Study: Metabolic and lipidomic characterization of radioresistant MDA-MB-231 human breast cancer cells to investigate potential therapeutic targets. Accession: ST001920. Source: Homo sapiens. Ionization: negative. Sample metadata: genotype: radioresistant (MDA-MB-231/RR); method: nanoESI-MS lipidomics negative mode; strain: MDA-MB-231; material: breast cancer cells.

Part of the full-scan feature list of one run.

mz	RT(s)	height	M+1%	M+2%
1014.3	103	3.0e3	-	-
744.6	103	2.9e3	-	-
863.2	103	2.7e3	-	-
808.2	103	7.2e3	-	-
631.1	103	4.3e3	-	-
775.6	103	4.0e3	-	-
810.3	103	3.9e3	-	-
629.8	103	3.1e3	-	-
864.6	103	3.1e3	-	-
1030.3	103	2.7e3	-	-
761.3	103	6.6e3	-	-
598.0	103	3.3e3	-	-
746.5	103	3.2e3	-	-
549.0	103	3.2e3	-	-
844.5	103	3.1e3	-	-
821.3	103	2.8e3	-	-
560.7	104	6.6e3	-	-
533.1	104	4.5e3	-	-
567.4	104	4.3e3	56	-
624.2	104	2.7e3	-	-
560.1	104	4.8e3	-	-
805.6	104	3.8e3	-	-
831.3	104	2.8e3	-	-
1085.7	104	2.8e3	-	-
598.5	104	2.7e3	-	-
595.2	104	5.2e3	-	-
1038.4	104	4.4e3	-	-
617.1	104	3.5e3	-	-
1062.4	104	3.2e3	-	-
1037.4	104	3.0e3	-	-
604.9	104	2.8e3	-	-
578.2	104	6.4e3	-	-
590.4	104	4.3e3	-	-
766.7	104	3.9e3	-	-
593.5	104	3.8e3	-	-
630.5	104	3.6e3	-	-
622.3	104	3.0e3	-	-
775.9	104	2.9e3	-	-
556.4	104	2.8e3	-	-
583.8	104	7.1e3	-	-
608.1	104	6.5e3	-	-
607.0	104	6.7e3	-	-
593.8	104	6.0e3	-	-
595.0	104	4.7e3	-	-
634.1	104	2.8e3	-	-
609.2	104	6.6e3	-	-
722.5	104	3.7e3	-	-
820.4	104	3.4e3	-	-
1041.7	104	3.2e3	-	-
612.9	105	5.1e3	-	-
759.0	105	4.3e3	-	-
638.1	105	2.7e3	-	-
569.0	105	2.7e3	-	-
558.2	105	5.2e3	-	-
511.3	105	4.3e3	-	-
631.7	105	4.0e3	-	-
540.1	105	3.4e3	-	-
550.6	105	3.1e3	-	-
600.3	105	3.1e3	-	-
808.5	105	6.3e3	-	-
592.2	105	5.6e3	-	-
719.6	105	4.8e3	-	-
557.2	105	4.7e3	-	-
592.5	105	4.1e3	-	-
591.0	105	3.3e3	-	-
626.2	105	3.0e3	-	-
507.1	105	2.8e3	-	-
666.5	105	2.7e3	-	-
552.1	105	3.7e3	-	-
722.5	105	3.5e3	-	-
577.0	105	3.1e3	-	-
569.2	105	2.8e3	-	-
778.6	105	2.7e3	-	-
758.2	105	5.0e3	-	-
783.5	105	3.0e3	-	-
832.4	105	2.8e3	-	-
838.7	105	2.8e3	-	-
838.4	105	2.7e3	-	-
785.0	105	6.1e3	-	-
759.2	105	4.3e3	-	-
773.7	105	3.7e3	-	-
883.6	105	3.4e3	-	-
791.3	105	2.9e3	-	-
631.1	105	4.4e3	-	-
833.8	105	4.1e3	-	-
840.6	105	3.0e3	-	-
792.4	105	2.9e3	-	-
816.4	105	2.9e3	-	-
581.7	105	2.9e3	-	-
637.1	105	2.9e3	-	-
886.6	105	7.1e3	-	-
760.6	105	6.6e3	-	-
718.6	105	6.5e3	-	-
614.0	105	4.6e3	-	-
832.3	105	4.1e3	-	-
721.6	105	3.6e3	-	-
776.6	105	3.3e3	-	-
551.5	105	3.0e3	-	-
628.2	105	2.8e3	-	-
816.4	105	2.7e3	-	-
538.0	106	6.7e3	-	-
757.9	106	4.5e3	-	-
567.7	106	4.3e3	-	-
749.6	106	3.9e3	-	-
597.2	106	3.9e3	-	-
1042.6	106	3.2e3	-	-
805.9	106	3.1e3	-	-
636.1	106	2.9e3	-	-
818.5	106	5.8e3	77	-
835.5	106	5.4e3	-	-
863.7	106	5.0e3	-	-
589.1	106	3.8e3	-	-
888.6	106	3.6e3	-	-
508.3	106	3.2e3	-	-
599.6	106	3.0e3	-	-
604.8	106	2.8e3	-	-
716.5	106	2.8e3	65	-
614.0	106	4.6e3	-	-
774.5	106	3.9e3	-	-
776.6	106	3.4e3	-	-
831.3	106	3.3e3	-	-
837.7	106	2.8e3	72	-
809.2	106	4.8e3	-	-
577.5	106	4.8e3	-	-
833.7	106	4.0e3	-	-
566.8	106	4.0e3	-	-
549.9	106	4.0e3	-	-
744.6	106	3.7e3	-	-
762.4	106	3.6e3	62	-
818.8	106	3.0e3	-	-
830.5	106	2.8e3	-	-
583.2	106	6.3e3	-	-
615.9	106	5.9e3	-	-
576.1	106	5.2e3	-	-
590.1	106	4.6e3	-	-
568.4	106	4.0e3	-	-
693.5	106	4.0e3	-	-
766.4	106	3.6e3	-	-
551.8	106	3.6e3	-	-
640.2	106	3.2e3	-	-
1038.5	106	3.0e3	-	-
579.8	106	2.7e3	-	-
588.0	106	6.4e3	-	-
550.2	106	4.5e3	-	-
597.3	106	3.7e3	-	-
618.2	106	3.3e3	58	-
659.1	106	2.8e3	-	-
578.0	106	6.8e3	-	-
836.5	106	3.9e3	-	-
534.4	106	3.9e3	-	-
742.6	106	3.1e3	-	-
605.8	106	2.7e3	-	-
820.5	106	2.7e3	-	-
611.0	106	7.2e3	-	-
809.0	106	5.9e3	-	-
613.6	106	4.9e3	-	-
1066.1	106	4.1e3	-	-
810.6	106	3.4e3	-	-
1030.5	106	2.7e3	-	-
1044.7	106	2.7e3	-	-
632.8	107	4.6e3	-	-
510.1	107	3.3e3	-	-
818.4	107	7.3e3	-	-
607.1	107	5.9e3	-	-
568.2	107	5.2e3	-	-
589.3	107	3.1e3	-	-
1068.5	107	3.1e3	-	-
592.9	107	2.9e3	-	-
553.2	107	2.9e3	-	-
785.0	107	5.7e3	-	-
580.2	107	4.8e3	-	-
775.5	107	4.2e3	-	-
551.1	107	4.1e3	-	-
617.0	107	3.9e3	-	-
833.3	107	3.5e3	-	-
641.1	107	3.2e3	-	-
1060.4	107	2.9e3	-	-
568.5	107	4.0e3	-	-
551.2	107	3.7e3	-	-
792.7	107	2.8e3	-	-
556.3	107	2.7e3	-	-
889.7	107	2.7e3	76	-
868.3	107	2.7e3	-	-
567.1	107	5.4e3	-	-
591.9	107	4.8e3	-	-
804.4	107	3.1e3	-	-
1014.4	107	3.0e3	-	-
512.0	107	2.7e3	-	-
1085.1	107	2.7e3	-	-
587.9	107	5.6e3	-	-
606.4	107	5.0e3	-	-
806.9	107	4.8e3	-	-
615.6	107	4.4e3	-	-
834.0	107	3.4e3	-	-
746.6	107	3.1e3	-	-
576.8	107	2.8e3	-	-
808.3	108	6.0e3	58	-
556.7	108	5.0e3	-	-
761.7	108	4.3e3	-	-
1067.8	108	3.3e3	-	-
